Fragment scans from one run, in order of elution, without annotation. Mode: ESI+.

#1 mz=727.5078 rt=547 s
Dominant (>50%) at m/z 727.5111.
Major (20-50%) at m/z 262.2551	724.5768	708.5728.
Minor (5-20%) at m/z 725.5485	280.2606	724.5037	263.2552	546.5229	723.6223.

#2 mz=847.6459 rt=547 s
Dominant (>50%) at m/z 847.6453.
Major (20-50%) at m/z 845.6252	843.5500.
Minor (5-20%) at m/z 844.0366	844.5604	763.7872	843.6422	760.5090	323.2633	846.0483.

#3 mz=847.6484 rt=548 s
Dominant (>50%) at m/z 847.6523.
Minor (5-20%) at m/z 845.5919	844.0382	845.6443	844.5530	843.5423	309.2803	843.5848	843.6351	844.6229.

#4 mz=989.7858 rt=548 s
Dominant (>50%) at m/z 989.7825.
Minor (5-20%) at m/z 986.6230	985.6865.
Trace (<5%) at m/z 957.4387	821.5347	307.2606	986.1118	986.7114	359.1705	731.9703.

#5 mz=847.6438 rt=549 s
Dominant (>50%) at m/z 847.6474.
Major (20-50%) at m/z 845.6321.
Minor (5-20%) at m/z 845.5532	843.5275	844.5453	844.0523	844.6149	636.3934	845.6873.
Trace (<5%) at m/z 843.6590.

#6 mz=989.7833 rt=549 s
Dominant (>50%) at m/z 989.7789.
Trace (<5%) at m/z 309.2803	931.2221	987.1183	988.1375	987.6539	987.7028	199.1318	909.6146	876.2112.

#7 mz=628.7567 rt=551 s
Dominant (>50%) at m/z 628.7548.
Major (20-50%) at m/z 626.4181	625.4584	494.1965	626.9205	174.0723.
Minor (5-20%) at m/z 625.9125	625.0259	625.3283	115.0744.

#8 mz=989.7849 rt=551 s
Dominant (>50%) at m/z 989.7873.
Trace (<5%) at m/z 987.7583	985.6998	902.5731	215.1200	971.1899	309.2743	824.5461	986.1570	988.1531.

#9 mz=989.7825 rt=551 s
Dominant (>50%) at m/z 989.7826.
Trace (<5%) at m/z 986.6160	904.5917	825.5530	902.1911	986.8664	986.7308	987.6782	985.8238	320.7269.

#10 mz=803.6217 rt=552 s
Dominant (>50%) at m/z 803.6215.
Major (20-50%) at m/z 801.6053.
Minor (5-20%) at m/z 801.5413	800.5237	799.5201	307.2522	761.0162	800.0150	283.2629	310.2819.

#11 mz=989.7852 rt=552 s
Dominant (>50%) at m/z 989.7842.
Trace (<5%) at m/z 988.1135	817.5477	836.5239	902.0624	302.2148	985.8289	986.0695	212.8468	935.3424.

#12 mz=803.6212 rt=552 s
Dominant (>50%) at m/z 803.6194.
Major (20-50%) at m/z 801.6194.
Minor (5-20%) at m/z 802.0298	309.2881	801.5476	800.5339	800.0332.
Trace (<5%) at m/z 800.5880	473.0888	799.5256.

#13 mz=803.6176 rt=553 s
Dominant (>50%) at m/z 803.6223.
Minor (5-20%) at m/z 801.5981	800.5170	800.6002	799.5100	309.2850	799.6207	801.0357.
Trace (<5%) at m/z 311.2952	307.2578.

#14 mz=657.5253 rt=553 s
Dominant (>50%) at m/z 657.5272.
Minor (5-20%) at m/z 655.5118	654.4547	172.1095	654.5450	655.4444	137.1041	248.1634	193.0838	85.1000.

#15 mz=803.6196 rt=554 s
Dominant (>50%) at m/z 803.6192.
Minor (5-20%) at m/z 801.5995	800.5471	800.5078	802.0266	800.0128	801.0275.
Trace (<5%) at m/z 309.2843	801.5220	799.6213.

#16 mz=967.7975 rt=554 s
Dominant (>50%) at m/z 369.3777	311.3325.
Major (20-50%) at m/z 370.3713	117.0901	159.1404	427.4109.
Minor (5-20%) at m/z 101.0944	253.2884	175.1327	312.3359.

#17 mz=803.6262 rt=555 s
Dominant (>50%) at m/z 803.6190.
Minor (5-20%) at m/z 802.0266	801.6041	801.5109	307.2635	800.5993	309.2712	743.4813.
Trace (<5%) at m/z 171.0929	311.2876.

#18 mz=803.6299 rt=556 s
Dominant (>50%) at m/z 803.6219.
Minor (5-20%) at m/z 307.2651	801.5831	800.5438	800.5787	311.2961	87.0425.
Trace (<5%) at m/z 799.6320	310.2757	778.4601.

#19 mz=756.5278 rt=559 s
Dominant (>50%) at m/z 756.5255.
Major (20-50%) at m/z 753.5482.
Minor (5-20%) at m/z 753.5029	754.5513	754.0419	746.0031	752.5043	83.0809	503.3047	499.2767.

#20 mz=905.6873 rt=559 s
Dominant (>50%) at m/z 905.6922.
Major (20-50%) at m/z 903.6743.
Minor (5-20%) at m/z 117.0959	826.0433	902.6568	311.2964	825.5428	901.1288	882.0431	175.1316.

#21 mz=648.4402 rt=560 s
Dominant (>50%) at m/z 648.4466.
Minor (5-20%) at m/z 645.4987	309.2743	409.3650	227.1374	125.1248	419.2616	206.1361	369.2489	241.1436.

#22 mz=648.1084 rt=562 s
Dominant (>50%) at m/z 648.1113.
Minor (5-20%) at m/z 646.4525	177.1170	645.9451	645.9864	140.9743	247.8817	645.5204	646.5009	149.1347.

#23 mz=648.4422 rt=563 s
Dominant (>50%) at m/z 648.4409.
Minor (5-20%) at m/z 117.0914	583.4329	607.2261	626.0952	580.5533	525.7448	343.0177	639.1467	111.0829.

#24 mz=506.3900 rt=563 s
Dominant (>50%) at m/z 506.3859.
Minor (5-20%) at m/z 232.1246	503.2902	462.1404	121.1014	169.1262	235.0479	181.0908	337.3231	265.1075.

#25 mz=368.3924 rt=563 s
Dominant (>50%) at m/z 368.3890.
Minor (5-20%) at m/z 123.0419	124.1096	306.1781	113.0715	127.0393	350.3864	295.2448	331.1995	349.2012.

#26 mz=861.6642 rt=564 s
Dominant (>50%) at m/z 861.6634.
Major (20-50%) at m/z 859.6432.
Minor (5-20%) at m/z 858.5555	782.0144	858.0825	309.2708	857.5556.
Trace (<5%) at m/z 859.0648	311.2952	379.2253.

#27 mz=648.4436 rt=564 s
Dominant (>50%) at m/z 648.4430.
Minor (5-20%) at m/z 117.0903	161.1210	311.2965	108.0870.
Trace (<5%) at m/z 644.4034	91.0509	646.8507	467.3003	618.6552.

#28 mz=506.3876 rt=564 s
Dominant (>50%) at m/z 506.3834.
Minor (5-20%) at m/z 446.3702	184.9843.
Trace (<5%) at m/z 141.0919	146.9060	97.1010	192.0112	336.1555	190.0514	239.2619.

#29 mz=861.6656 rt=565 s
Dominant (>50%) at m/z 861.6627.
Minor (5-20%) at m/z 859.6367	859.5942	859.5529.
Trace (<5%) at m/z 352.0790	849.8091	859.0522	858.5198	145.0959	227.2055.

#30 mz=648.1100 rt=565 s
Dominant (>50%) at m/z 648.1092.
Major (20-50%) at m/z 117.0912.
Minor (5-20%) at m/z 400.7596	644.3668	361.2333	644.9087	228.1436	198.1292	517.2654	185.1143.

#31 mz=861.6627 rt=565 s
Dominant (>50%) at m/z 861.6677.
Minor (5-20%) at m/z 859.6451	859.5427	858.5658	307.2643	809.8621.
Trace (<5%) at m/z 857.6470	792.5920	810.1823	860.0949.

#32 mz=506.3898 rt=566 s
Dominant (>50%) at m/z 506.3871.
Minor (5-20%) at m/z 81.0716	503.8425	488.1961	155.1650	379.1946	467.2498	177.1120.
Trace (<5%) at m/z 331.2034	199.0578.

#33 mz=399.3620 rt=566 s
Dominant (>50%) at m/z 399.3606.
Major (20-50%) at m/z 97.0676	397.1743	397.2939	95.0844	397.2778	226.1223	265.0993	201.9711	137.0467.

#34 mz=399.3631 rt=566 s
Dominant (>50%) at m/z 399.3624.
Major (20-50%) at m/z 197.0568.
Minor (5-20%) at m/z 397.2880	212.9129	212.0677	233.0958	378.0005	97.0700	126.1361	229.9257.

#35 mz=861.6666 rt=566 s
Dominant (>50%) at m/z 861.6638.
Minor (5-20%) at m/z 859.6451	859.5789	858.0637	561.3795	590.5855.
Trace (<5%) at m/z 721.4831	781.5086	853.2106	165.0480.

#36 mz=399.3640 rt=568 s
Dominant (>50%) at m/z 397.2956.
Major (20-50%) at m/z 167.9456	115.9636	177.1254	132.1060	375.9714	350.9956	213.1644	294.9524	145.1000.

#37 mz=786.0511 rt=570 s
Dominant (>50%) at m/z 786.0489.
Major (20-50%) at m/z 784.5365.
Minor (5-20%) at m/z 109.1000	783.5589	283.2628	782.6131	783.0369	117.0914	782.0295	255.1534.

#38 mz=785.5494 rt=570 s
Dominant (>50%) at m/z 785.5450.
Minor (5-20%) at m/z 781.5753	782.5336	782.0334	782.5855	322.1998	463.3282	620.4035	783.5319	309.2769.

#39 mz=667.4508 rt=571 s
Dominant (>50%) at m/z 667.4570.
Minor (5-20%) at m/z 665.4399	137.1071	664.4717	302.2083	665.5729	519.2393	286.8587	229.1338	342.7163.

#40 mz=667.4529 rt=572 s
Dominant (>50%) at m/z 667.4548.
Major (20-50%) at m/z 664.4641.
Minor (5-20%) at m/z 665.4350	665.5174	228.8115	273.1876	650.6382	665.3364	664.9670	665.8062.

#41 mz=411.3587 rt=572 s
Dominant (>50%) at m/z 411.3618.
Minor (5-20%) at m/z 177.1615.
Trace (<5%) at m/z 95.0808	396.3818	189.1254	211.1503	337.1544	267.1239	215.1411	409.1917.

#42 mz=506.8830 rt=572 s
Dominant (>50%) at m/z 506.8849.
Major (20-50%) at m/z 282.2768	310.3076.
Minor (5-20%) at m/z 254.2491	178.9945	208.0186	323.1475	177.1642	285.2790	218.8694.

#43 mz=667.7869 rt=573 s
Dominant (>50%) at m/z 667.7869.
Minor (5-20%) at m/z 117.0913	177.1248	195.1537	665.5283	665.5797	306.2057	666.1304	624.4368	235.1581.

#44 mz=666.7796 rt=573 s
Dominant (>50%) at m/z 664.4748	661.8569	663.4503	551.3355	329.1529	247.1573	400.2656	251.0800	146.1117	662.5887.

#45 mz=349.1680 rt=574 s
Dominant (>50%) at m/z 347.1665.
Major (20-50%) at m/z 227.0241	214.1238	291.2477	273.0628	295.1703	167.9897	289.1788.

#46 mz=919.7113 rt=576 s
Dominant (>50%) at m/z 919.7094.
Major (20-50%) at m/z 917.6005	917.6541.
Minor (5-20%) at m/z 917.7000	309.2842	916.5943	839.0578	917.0717	838.5576	173.1175.

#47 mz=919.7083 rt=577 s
Dominant (>50%) at m/z 919.7091.
Minor (5-20%) at m/z 157.1017	916.6223	101.1002	913.7356	917.6770	677.9510	244.1681	563.9755	484.3662.

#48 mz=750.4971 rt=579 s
Dominant (>50%) at m/z 750.5003.
Major (20-50%) at m/z 747.5619	747.0579.
Minor (5-20%) at m/z 747.5068	748.0449	746.5483	309.2798	747.0117	748.5078	117.0906.

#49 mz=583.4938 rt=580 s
Dominant (>50%) at m/z 583.4941.
Minor (5-20%) at m/z 270.2323.
Trace (<5%) at m/z 308.1522	384.2086	579.9369	138.0627	580.4385	581.3651	176.0291	193.1271.

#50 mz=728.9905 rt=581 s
Dominant (>50%) at m/z 728.9869.
Major (20-50%) at m/z 726.0154	685.4349.
Minor (5-20%) at m/z 289.9460	307.2638	283.2561	727.4434	472.3112	559.2795	460.8288.

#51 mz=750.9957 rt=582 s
Dominant (>50%) at m/z 751.0002.
Major (20-50%) at m/z 747.0508	748.5484	747.4881	749.0410.
Minor (5-20%) at m/z 747.5485	634.3417	748.0337	402.0851	570.7003.

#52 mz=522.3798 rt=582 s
Dominant (>50%) at m/z 522.3867.
Minor (5-20%) at m/z 520.3408	349.1973	332.2042	519.2949	101.0972	219.9037	101.0780	221.1127	191.8990.

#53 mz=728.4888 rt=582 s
Dominant (>50%) at m/z 728.4829.
Major (20-50%) at m/z 726.0215	283.2621	725.5841.
Minor (5-20%) at m/z 277.1103	719.1141	725.3264	89.0605	211.0951	137.0558.

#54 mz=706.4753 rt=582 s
Dominant (>50%) at m/z 706.4705.
Major (20-50%) at m/z 704.5104	703.4921.
Minor (5-20%) at m/z 703.0095	704.0215	186.1222	702.7891	310.2782	175.1342	256.9615.

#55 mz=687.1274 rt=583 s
Dominant (>50%) at m/z 684.9609	687.1233	684.4691.
Major (20-50%) at m/z 685.4491	683.9820	403.2545	247.8308.
Minor (5-20%) at m/z 654.4241	685.5295	272.1721.

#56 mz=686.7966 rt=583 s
Dominant (>50%) at m/z 686.7968.
Major (20-50%) at m/z 684.4637	684.9637	683.4803	683.9852	403.2518.
Minor (5-20%) at m/z 684.4097	683.7653	211.0995	684.0356.

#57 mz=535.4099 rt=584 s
Dominant (>50%) at m/z 535.4071.
Minor (5-20%) at m/z 532.3798	282.2811	520.5085	533.3521	264.2687	283.2862	243.2154	203.0565	281.2959.

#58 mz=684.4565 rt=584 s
Dominant (>50%) at m/z 684.4647.
Major (20-50%) at m/z 243.1649	682.4582.
Minor (5-20%) at m/z 329.2644	681.9758	403.2509	680.9741	204.8503	307.1420	681.4735.

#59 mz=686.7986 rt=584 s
Dominant (>50%) at m/z 686.7967.
Major (20-50%) at m/z 684.4615	683.9769	683.4887	684.9631.
Minor (5-20%) at m/z 186.1252	685.1982	349.1879	284.2632	117.0905.

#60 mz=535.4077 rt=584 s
Dominant (>50%) at m/z 535.4072.
Minor (5-20%) at m/z 264.2678	318.7756	282.2768	520.5136	532.3815	319.0750	472.8369	533.4753	98.9836.

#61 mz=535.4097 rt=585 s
Dominant (>50%) at m/z 535.4059.
Minor (5-20%) at m/z 489.8002	532.3841	115.0714	282.2811	158.1206	473.1938	139.0783	101.0953	85.1016.

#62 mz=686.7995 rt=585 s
Dominant (>50%) at m/z 686.8010.
Major (20-50%) at m/z 684.4587	683.4821	684.9572.
Minor (5-20%) at m/z 683.9646	439.3067	273.1848	298.2798	685.1118	108.0815.

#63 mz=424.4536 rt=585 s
Dominant (>50%) at m/z 424.4514.
Minor (5-20%) at m/z 256.2390	422.2178	185.0153	361.3067	177.1781	385.9489	201.1936	217.0966	316.9037.

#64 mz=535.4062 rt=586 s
Dominant (>50%) at m/z 535.4069.
Trace (<5%) at m/z 493.3271	489.8051	521.9089	347.6940	533.2637	282.2802	533.3552	209.0859	327.2758.

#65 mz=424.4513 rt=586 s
Dominant (>50%) at m/z 424.4495.
Minor (5-20%) at m/z 422.2323	337.0788	189.0434	400.0642	215.1773	225.1687	311.0772	88.0750	255.1620.

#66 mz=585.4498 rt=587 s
Dominant (>50%) at m/z 585.4465.
Minor (5-20%) at m/z 558.0031	223.1412	80.9454	135.1148	152.0624	189.1116	547.8420	583.2487	498.1663.

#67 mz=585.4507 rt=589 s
Dominant (>50%) at m/z 585.4467.
Trace (<5%) at m/z 333.1669	583.4505	174.1092	309.1726	137.1344	151.0392	181.0808	252.1710	489.0874.

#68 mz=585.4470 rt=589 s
Dominant (>50%) at m/z 585.4501.
Minor (5-20%) at m/z 190.9003.
Trace (<5%) at m/z 558.0192	529.3796	137.0575	581.9290	528.3213	233.1082	301.0708	124.0880.

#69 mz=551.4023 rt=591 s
Dominant (>50%) at m/z 551.4017.
Minor (5-20%) at m/z 549.3145	526.4120	169.1555	306.1480	133.1096	247.1314	101.0563	323.1395	538.4133.

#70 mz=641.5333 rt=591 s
Dominant (>50%) at m/z 641.5289.
Minor (5-20%) at m/z 639.4549	639.9606	639.5244	636.2149	293.1653	193.1274	636.4960	639.4178	199.0329.

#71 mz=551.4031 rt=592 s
Dominant (>50%) at m/z 551.4014.
Minor (5-20%) at m/z 329.1848	173.0808	225.0597	190.9019	525.9086	482.4059	309.9471	179.0471	305.2465.

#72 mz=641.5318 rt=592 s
Dominant (>50%) at m/z 641.5322.
Minor (5-20%) at m/z 639.4263	309.1374	170.9610	473.1996	211.0928.
Trace (<5%) at m/z 553.3147	89.0608	223.0908	229.1631.

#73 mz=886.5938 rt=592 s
Dominant (>50%) at m/z 886.5933.
Major (20-50%) at m/z 884.0953	883.5756	884.6047.
Minor (5-20%) at m/z 883.0976	882.5583	309.2786	555.4808	376.2558	882.6243.

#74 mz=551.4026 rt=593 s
Dominant (>50%) at m/z 551.4039.
Trace (<5%) at m/z 548.3586	438.8213	525.4147	415.0025	549.2635	470.7463	535.4191	307.1708	549.5053.

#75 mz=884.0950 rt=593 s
Dominant (>50%) at m/z 309.2802	881.1189	803.0308	881.6002	310.2725	880.0524	880.5884	882.5917	133.0857	283.2652.

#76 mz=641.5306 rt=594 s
Dominant (>50%) at m/z 641.5330.
Minor (5-20%) at m/z 638.4720	637.9820	639.4400.
Trace (<5%) at m/z 173.0398	173.0959	639.4896	355.1722	101.0667	638.9913.

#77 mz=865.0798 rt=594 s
Dominant (>50%) at m/z 865.0832	861.5671	862.0809.
Major (20-50%) at m/z 862.5790.
Minor (5-20%) at m/z 863.0875	309.2768	863.5506	780.5035	861.6784	283.2554.

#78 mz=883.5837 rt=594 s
Dominant (>50%) at m/z 883.5842.
Major (20-50%) at m/z 309.2772	881.6121	803.0345.
Minor (5-20%) at m/z 880.5911	284.2680	879.6714	283.2740	805.0475	283.2504.

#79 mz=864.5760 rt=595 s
Dominant (>50%) at m/z 861.5732	862.0718	864.5774	862.5784.
Major (20-50%) at m/z 782.5269.
Minor (5-20%) at m/z 283.2643	309.2764	783.0436	861.0903	373.1745.

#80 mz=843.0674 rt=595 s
Dominant (>50%) at m/z 843.0665	840.0686	839.5501	840.5614.
Major (20-50%) at m/z 841.0549	283.2644	841.1340	760.5017.
Minor (5-20%) at m/z 309.2811	284.2642.

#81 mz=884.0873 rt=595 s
Dominant (>50%) at m/z 884.0912.
Major (20-50%) at m/z 309.2815.
Minor (5-20%) at m/z 283.2636	802.9940	882.0999	805.0359	881.0906	198.1184	798.5156	855.1154.

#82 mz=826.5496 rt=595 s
Dominant (>50%) at m/z 826.5541.
Major (20-50%) at m/z 309.2789.
Minor (5-20%) at m/z 823.0452	824.5411	822.9009	822.5994	569.3041	799.5418	824.8627	273.8546.

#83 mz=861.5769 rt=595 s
Dominant (>50%) at m/z 861.5738.
Minor (5-20%) at m/z 309.2785	783.0433	858.0463	859.6049	859.5575	859.0903	133.0887	782.5202	782.5738.

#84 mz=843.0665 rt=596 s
Dominant (>50%) at m/z 839.5643	840.0620	843.0605.
Major (20-50%) at m/z 840.5663.
Minor (5-20%) at m/z 283.2703	841.0676	760.5022	725.5168	839.0508	840.7722.

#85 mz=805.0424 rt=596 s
Dominant (>50%) at m/z 805.0435.
Major (20-50%) at m/z 801.5620.
Minor (5-20%) at m/z 309.2834	283.2589	802.5332	803.0598	801.6375	801.0438	717.0330	386.2704.

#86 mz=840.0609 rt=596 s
Dominant (>50%) at m/z 840.0579.
Major (20-50%) at m/z 309.2747.
Minor (5-20%) at m/z 283.2651	836.5537	837.5917	301.1838	352.7820	249.2567	157.0487	698.4582.

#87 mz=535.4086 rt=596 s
Dominant (>50%) at m/z 535.4083.
Trace (<5%) at m/z 533.3784	250.1384	487.8279	533.1116.

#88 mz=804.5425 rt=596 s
Dominant (>50%) at m/z 804.5422.
Major (20-50%) at m/z 802.5295.
Minor (5-20%) at m/z 803.0211	801.5488	725.9577	801.6407	801.7997	802.6553	106.0692	742.4948.

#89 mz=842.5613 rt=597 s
Dominant (>50%) at m/z 842.5611	840.0618	839.5605	840.5620.
Minor (5-20%) at m/z 761.0044	838.5618	761.5095	840.2142	501.3679	760.5018.

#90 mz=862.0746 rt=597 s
Dominant (>50%) at m/z 862.0767.
Major (20-50%) at m/z 782.5245	283.2639	859.0585.
Minor (5-20%) at m/z 309.2832	860.0893	783.0436	778.5986	859.6017	776.5463.

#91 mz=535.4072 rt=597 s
Dominant (>50%) at m/z 535.4080.
Trace (<5%) at m/z 533.3581	532.3638	533.2723	141.1600	217.1090	442.3447	490.4468	215.1413	504.9231.

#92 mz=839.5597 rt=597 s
Dominant (>50%) at m/z 839.5606.
Minor (5-20%) at m/z 837.0856	309.2781	796.5476	837.5871	469.3739	836.5472	331.1870	310.2779	151.1074.

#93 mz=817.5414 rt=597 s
Dominant (>50%) at m/z 817.5460.
Major (20-50%) at m/z 815.0715	815.5602.
Minor (5-20%) at m/z 310.2807	815.6702	309.2765	283.2701	813.5540	815.6192	814.5374.

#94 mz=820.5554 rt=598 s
Dominant (>50%) at m/z 820.5558	818.0408	817.5471.
Major (20-50%) at m/z 818.5489	819.0497.
Minor (5-20%) at m/z 817.0595	137.0596	738.5132	283.2655	349.8835.

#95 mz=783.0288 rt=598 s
Dominant (>50%) at m/z 783.0242.
Major (20-50%) at m/z 309.2750.
Minor (5-20%) at m/z 780.0455	780.5333	781.2754	467.3132	706.8370	779.0382	780.1996	618.0213.

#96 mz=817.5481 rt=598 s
Dominant (>50%) at m/z 817.5476.
Minor (5-20%) at m/z 283.2643	815.5430	813.5560	815.5826	815.0696	815.0440	815.6774	309.2768	739.0072.

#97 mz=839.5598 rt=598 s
Dominant (>50%) at m/z 839.5609.
Minor (5-20%) at m/z 837.5934	309.2802	837.0680	761.0236	760.5229	837.5441	783.0272	836.5439	638.4662.

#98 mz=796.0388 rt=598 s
Dominant (>50%) at m/z 796.0366.
Major (20-50%) at m/z 309.2773.
Minor (5-20%) at m/z 793.5323	794.5353	283.2592	284.2670	714.9749	676.4911	485.8819	734.2382.

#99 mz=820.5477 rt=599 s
Dominant (>50%) at m/z 817.5451	818.0462	818.5515.
Major (20-50%) at m/z 820.5455.
Minor (5-20%) at m/z 817.6432	795.5344	284.2678	817.9441.
Trace (<5%) at m/z 702.4773	816.5364.

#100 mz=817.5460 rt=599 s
Dominant (>50%) at m/z 817.5439.
Minor (5-20%) at m/z 309.2802	815.0590	815.5607	815.6343.
Trace (<5%) at m/z 295.1170	283.2586	815.2076	286.8871	435.2915.

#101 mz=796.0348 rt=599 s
Dominant (>50%) at m/z 796.0380.
Minor (5-20%) at m/z 283.2632	794.5109	793.0382	309.2843	793.0738	793.5704.
Trace (<5%) at m/z 760.9926	515.3354	792.5414.

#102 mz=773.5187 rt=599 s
Dominant (>50%) at m/z 773.5140.
Major (20-50%) at m/z 309.2794	283.2645.
Minor (5-20%) at m/z 770.5326	770.0090	770.1896	771.5415	772.0106	769.5217	194.1404.

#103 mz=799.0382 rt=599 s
Dominant (>50%) at m/z 796.0378	795.5320	799.0422	796.5338.
Major (20-50%) at m/z 797.0411.
Minor (5-20%) at m/z 309.2824	797.3069	283.2617	796.2101.
Trace (<5%) at m/z 796.7811.

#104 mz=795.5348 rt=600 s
Dominant (>50%) at m/z 795.5333.
Minor (5-20%) at m/z 309.2818	793.5751	793.0431.
Trace (<5%) at m/z 783.2950	708.4915	791.5332	569.2143	283.2603	535.9116.

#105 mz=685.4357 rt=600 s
Dominant (>50%) at m/z 685.4421.
Minor (5-20%) at m/z 682.9927	683.5287	653.4116	683.4263	681.9816	296.1886	541.3594	137.0566	279.1497.

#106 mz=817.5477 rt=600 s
Dominant (>50%) at m/z 817.5421.
Minor (5-20%) at m/z 309.2859	815.5604.
Trace (<5%) at m/z 815.7212	756.5302	738.9999	815.0710	814.2212	814.9523	814.8466.

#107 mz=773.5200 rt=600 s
Dominant (>50%) at m/z 773.5208.
Minor (5-20%) at m/z 771.5494	309.2804	283.2661	770.5184	738.5106	233.1711	133.0899	391.3012.
Trace (<5%) at m/z 474.3147.

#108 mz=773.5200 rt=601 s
Dominant (>50%) at m/z 773.5216.
Minor (5-20%) at m/z 771.5914	771.0496	309.2816	309.2980	771.5223.
Trace (<5%) at m/z 283.2580	770.1931	99.0725	310.2771.

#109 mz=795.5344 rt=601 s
Dominant (>50%) at m/z 795.5323.
Minor (5-20%) at m/z 309.2770	793.5538.
Trace (<5%) at m/z 283.2652	764.0546	793.0387	699.3086	215.1450	724.4555	761.0168.

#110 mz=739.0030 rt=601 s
Dominant (>50%) at m/z 739.0021.
Minor (5-20%) at m/z 736.4833	685.4342	735.4755	736.5237	159.1376	253.0689	737.0261	408.2235	703.5185.

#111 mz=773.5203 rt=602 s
Dominant (>50%) at m/z 773.5175.
Minor (5-20%) at m/z 309.2805	283.2630	771.5450.
Trace (<5%) at m/z 310.2768	770.0310	166.1252	771.5014	325.2228	770.2003.

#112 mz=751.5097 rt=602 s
Dominant (>50%) at m/z 751.5102.
Minor (5-20%) at m/z 309.2781	748.5198	748.0189	87.0555	749.8346	749.4904	716.4800	283.2693	749.0447.

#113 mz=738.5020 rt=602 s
Dominant (>50%) at m/z 738.4987.
Minor (5-20%) at m/z 736.5192	309.2802	332.0204	736.0306	539.5584	283.2692	737.0014	735.4886	382.1980.

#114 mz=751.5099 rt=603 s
Dominant (>50%) at m/z 751.5078.
Minor (5-20%) at m/z 309.2778	310.2804	749.5197	749.8368	749.0226.
Trace (<5%) at m/z 285.2658	439.2034	718.5183	283.2571.

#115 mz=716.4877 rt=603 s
Dominant (>50%) at m/z 716.4839.
Minor (5-20%) at m/z 495.2697	310.2864	309.2840	714.4908	713.4109	701.2228	409.2655	109.0973	343.8959.

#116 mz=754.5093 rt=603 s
Dominant (>50%) at m/z 751.5095	752.0114.
Major (20-50%) at m/z 754.5125	752.5119.
Minor (5-20%) at m/z 753.0065	686.4318.
Trace (<5%) at m/z 685.4283	667.0360	309.2794	247.8219.

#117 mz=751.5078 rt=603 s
Dominant (>50%) at m/z 751.5073.
Minor (5-20%) at m/z 309.2770	87.0568	749.0291.
Trace (<5%) at m/z 716.4889	440.2070	439.1989	748.0121	525.3401	283.2608.

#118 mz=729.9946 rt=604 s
Dominant (>50%) at m/z 685.4382	686.4395.
Major (20-50%) at m/z 729.9959	687.4442.
Trace (<5%) at m/z 688.4476	726.4865	728.0223	686.3463	726.5348.
